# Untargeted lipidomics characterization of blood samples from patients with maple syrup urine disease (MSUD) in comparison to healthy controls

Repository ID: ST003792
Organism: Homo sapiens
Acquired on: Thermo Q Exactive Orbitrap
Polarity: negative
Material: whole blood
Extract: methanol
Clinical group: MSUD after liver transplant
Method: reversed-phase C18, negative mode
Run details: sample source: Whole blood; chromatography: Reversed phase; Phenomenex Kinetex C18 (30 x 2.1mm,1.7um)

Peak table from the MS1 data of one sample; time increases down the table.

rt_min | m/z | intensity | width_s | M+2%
4.65 | 243.8992 | 1.7e5 | 43 | -
4.65 | 355.1120 | 3.5e4 | 46 | -
4.65 | 673.3580 | 2.3e4 | 25 | -
4.65 | 259.1553 | 2.1e4 | 12 | -
4.65 | 519.3905 | 1.9e4 | 14 | -
4.65 | 239.1586 | 1.6e4 | 4 | -
4.65 | 347.1351 | 1.6e4 | 14 | -
4.65 | 773.6342 | 1.6e4 | 3 | -
4.65 | 848.6495 | 1.5e4 | 4 | -
4.65 | 287.1866 | 1.3e4 | 6 | -
4.66 | 351.2206 | 1.8e4 | 5 | -
4.66 | 645.3269 | 1.4e4 | 3 | -
4.66 | 1405.9484 | 1.8e4 | 9 | -
4.66 | 341.2231 | 1.7e4 | 13 | -
4.66 | 269.1395 | 1.4e4 | 5 | -
4.66 | 245.0666 | 1.2e4 | 9 | -
4.67 | 385.1400 | 3.5e4 | 45 | -
4.67 | 255.2469 | 2.6e4 | 5 | -
4.67 | 653.5363 | 1.8e4 | 14 | -
4.67 | 459.2259 | 1.8e4 | 4 | -
4.67 | 313.1298 | 1.7e4 | 4 | -
4.67 | 357.1088 | 1.4e4 | 6 | -
4.68 | 357.0597 | 1.1e5 | 54 | -
4.69 | 377.0860 | 3.6e4 | 13 | -
4.69 | 359.0567 | 3.4e4 | 49 | -
4.69 | 166.8344 | 2.8e4 | 12 | -
4.69 | 128.0340 | 2.1e4 | 17 | -
4.69 | 168.0327 | 1.7e4 | 5 | -
4.69 | 367.2151 | 1.5e4 | 8 | -
4.69 | 200.9859 | 1.4e4 | 4 | -
4.69 | 468.2896 | 1.3e4 | 3 | -
4.70 | 341.1093 | 8.6e4 | 7 | -
4.70 | 381.1043 | 4.3e4 | 30 | -
4.70 | 286.9691 | 2.0e4 | 9 | -
4.70 | 261.0618 | 1.7e4 | 16 | -
4.71 | 341.1743 | 2.7e4 | 16 | -
4.71 | 167.8334 | 1.8e4 | 2 | -
4.71 | 190.8586 | 1.8e4 | 3 | -
4.71 | 195.9326 | 1.7e4 | 3 | -
4.71 | 186.8863 | 1.6e4 | 2 | -
